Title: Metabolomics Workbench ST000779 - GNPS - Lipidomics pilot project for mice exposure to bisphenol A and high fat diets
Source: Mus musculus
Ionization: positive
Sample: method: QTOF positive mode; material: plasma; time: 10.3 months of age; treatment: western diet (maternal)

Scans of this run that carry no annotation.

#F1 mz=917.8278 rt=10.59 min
MZ = [917.8279, 914.8118, 907.7711, 59.0637, 615.5345, 896.8843, 617.5500, 577.5204, 603.5346, 897.7842, 641.5506, 601.5173, 591.5339, 625.5115, 627.5356]
height = [100, 20, 19, 9, 3, 2, 2, 2, 2, 1, 1, 1, 1, 1, 1]

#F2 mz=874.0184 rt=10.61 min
MZ = [859.7719, 577.5153, 603.5325, 841.7554, 529.5004]
height = [100, 32, 20, 3, 3]

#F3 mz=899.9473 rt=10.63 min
MZ = [897.7386, 885.7886, 897.8840, 603.5316, 897.5914, 602.5162, 600.5087, 601.5218]
height = [100, 26, 15, 5, 4, 3, 3, 2]

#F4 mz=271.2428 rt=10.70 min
MZ = [259.2412, 259.0632, 271.2401, 189.1616, 175.1474, 158.0113, 203.1758, 147.1172, 254.2447, 135.1144, 149.1304, 218.0222, 161.1346, 259.1682, 187.9759, 176.0210, 169.9642, 215.1818, 205.9868, 203.1109, 217.0211, 158.0209]
height = [100, 78, 72, 49, 31, 23, 20, 20, 19, 19, 15, 15, 14, 10, 10, 10, 9, 9, 9, 9, 6, 6]

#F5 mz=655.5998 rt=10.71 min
MZ = [649.5907, 287.2550, 397.3816, 369.3520, 361.3103, 373.3102, 339.2897]
height = [100, 27, 20, 18, 8, 8, 3]

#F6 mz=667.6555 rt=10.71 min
MZ = [370.3549, 369.3514, 655.5875, 161.1319, 147.1163, 649.5937, 287.2698, 243.2109]
height = [100, 79, 10, 4, 3, 3, 3, 3]

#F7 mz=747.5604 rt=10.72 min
MZ = [747.5680, 369.3513, 370.3549, 687.5504, 319.1940, 379.2178, 687.5991, 667.6177, 337.2047, 161.1309, 243.2107, 687.6330, 147.1165, 287.2737, 215.1799, 259.2425, 175.1498, 257.2248, 247.2410, 189.1607, 687.7612, 351.2299]
height = [100, 54, 46, 43, 16, 15, 10, 9, 7, 3, 3, 3, 3, 2, 2, 2, 2, 2, 2, 1, 1, 1]

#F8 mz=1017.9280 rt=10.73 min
MZ = [1017.9359, 1004.8607, 869.7515, 369.3513, 864.7962, 657.5768, 747.5568, 591.5314, 577.5223, 959.7977, 565.5205, 747.6030, 687.5471, 810.6031, 683.5919, 563.5027, 681.5870, 659.6005, 935.7847, 1004.7480, 1014.7254, 987.8397]
height = [100, 84, 68, 45, 26, 11, 9, 8, 8, 7, 6, 5, 5, 4, 3, 3, 3, 3, 3, 3, 2, 2]

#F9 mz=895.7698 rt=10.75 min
MZ = [895.7736, 890.8190, 591.5338, 603.5350, 579.5358, 617.5483, 577.5196, 852.8033, 551.5019, 593.5510, 589.5206, 605.5471, 575.5134]
height = [100, 49, 28, 13, 10, 9, 7, 5, 4, 4, 4, 2, 2]

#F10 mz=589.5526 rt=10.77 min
MZ = [589.5552, 395.0690, 57.0730, 71.0857, 57.0358, 201.0424, 529.0914, 219.0568, 85.1028]
height = [100, 52, 7, 7, 7, 6, 5, 5, 1]

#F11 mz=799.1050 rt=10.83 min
MZ = [685.5899, 411.0470, 217.0175, 605.0742, 303.2287, 799.1047, 587.0585, 383.3710]
height = [100, 29, 13, 11, 4, 3, 2, 2]

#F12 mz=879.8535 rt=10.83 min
MZ = [579.5339, 606.5533, 578.5214, 580.5378, 577.5176, 605.5486, 253.2526]
height = [100, 23, 20, 17, 11, 10, 3]

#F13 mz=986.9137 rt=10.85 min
MZ = [631.5646, 945.8542, 603.5325, 986.8993, 930.8444, 633.5829, 601.5187, 629.5476, 605.5518, 913.8206, 657.5794, 872.7754, 646.5812, 100.1114, 945.9722]
height = [100, 58, 46, 16, 16, 10, 9, 9, 5, 4, 4, 3, 3, 2, 2]

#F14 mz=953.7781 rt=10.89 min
MZ = [935.8060, 953.7777, 871.7739]
height = [100, 19, 15]

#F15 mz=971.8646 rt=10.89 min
MZ = [935.8041, 971.8572, 871.7708, 953.7782, 603.4661, 953.8651, 369.3498, 953.9156, 864.5647, 759.5676, 653.5451]
height = [100, 94, 74, 52, 7, 5, 4, 3, 3, 2, 2]

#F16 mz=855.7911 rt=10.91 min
MZ = [855.7973, 673.5870, 383.3667, 585.5422, 579.5359, 706.6525, 305.2435, 369.3494]
height = [100, 59, 20, 6, 5, 5, 2, 1]

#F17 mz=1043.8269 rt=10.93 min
MZ = [956.8669, 659.5992, 1043.8210, 195.0359, 599.5027, 939.8425, 655.5673, 657.5822, 605.5496, 871.7734, 631.5640, 923.8138, 629.5541, 633.5837, 921.8397]
height = [100, 20, 16, 13, 11, 10, 10, 10, 9, 5, 4, 4, 4, 2, 2]

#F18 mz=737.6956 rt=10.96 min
MZ = [657.6146, 647.5746, 737.6972, 289.2714, 369.3520, 616.1761]
height = [100, 64, 35, 18, 14, 5]

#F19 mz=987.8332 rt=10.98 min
MZ = [987.8360, 944.8566, 645.5818, 647.5993, 944.7654, 601.5209, 886.7955, 862.8192, 565.5596, 927.8326, 575.5037, 617.5510, 589.5521]
height = [100, 95, 16, 15, 13, 13, 10, 4, 3, 3, 3, 2, 2]

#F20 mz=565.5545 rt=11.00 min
MZ = [371.0539, 565.5558, 370.3557, 195.0354, 329.0076, 310.9975, 147.1165, 161.1318, 162.1358, 268.9497, 216.1845, 353.0449, 148.1200, 260.2465, 244.2130, 288.2794]
height = [100, 96, 84, 32, 13, 5, 4, 4, 4, 3, 3, 3, 3, 2, 2, 2]

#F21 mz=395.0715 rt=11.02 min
MZ = [201.0436, 395.0731, 219.0553, 140.9863, 158.9956, 261.0992, 294.0013, 98.9399, 269.0041, 226.9849, 201.1214]
height = [100, 84, 63, 19, 9, 6, 5, 5, 3, 3, 3]

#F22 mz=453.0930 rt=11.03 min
MZ = [259.0652, 217.0181, 453.0941, 411.0486]
height = [100, 78, 22, 9]

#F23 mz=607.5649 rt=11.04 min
MZ = [607.5645, 259.0653, 217.0177, 453.0957, 413.2665, 411.0486, 267.2681]
height = [100, 37, 13, 11, 2, 1, 1]

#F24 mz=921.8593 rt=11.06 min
MZ = [906.8490, 605.5505, 607.5646, 906.7587, 633.5817, 577.5175, 885.7925, 622.5809, 593.5892, 606.5573, 648.5990]
height = [100, 64, 42, 23, 13, 11, 6, 3, 2, 2, 2]

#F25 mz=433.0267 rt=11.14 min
MZ = [239.0000, 433.0280, 383.3673, 217.0179, 195.0359, 239.0891, 238.0864, 237.0829, 196.0394, 197.0411]
height = [100, 27, 26, 9, 8, 7, 6, 5, 4, 3]

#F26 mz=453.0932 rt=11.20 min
MZ = [259.0648, 217.0177, 453.0934]
height = [100, 34, 22]

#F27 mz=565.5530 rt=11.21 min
MZ = [371.0540, 259.0647, 565.5546, 195.0353, 453.0935, 217.0174, 329.0061, 310.9973, 268.9509, 372.0579, 353.0417]
height = [100, 54, 40, 34, 19, 15, 15, 6, 4, 3, 3]

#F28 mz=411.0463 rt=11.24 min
MZ = [217.0182, 411.0468, 397.3835]
height = [100, 20, 12]

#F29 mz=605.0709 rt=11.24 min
MZ = [217.0176, 411.0462, 455.0097, 238.9992, 605.0714, 397.3865, 455.2213]
height = [100, 67, 12, 9, 5, 2, 2]

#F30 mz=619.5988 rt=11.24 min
MZ = [217.0178, 619.5997, 411.0471, 455.0093, 605.0669, 239.0000, 617.6442, 397.3762, 429.0485]
height = [100, 89, 73, 11, 5, 4, 4, 4, 3]
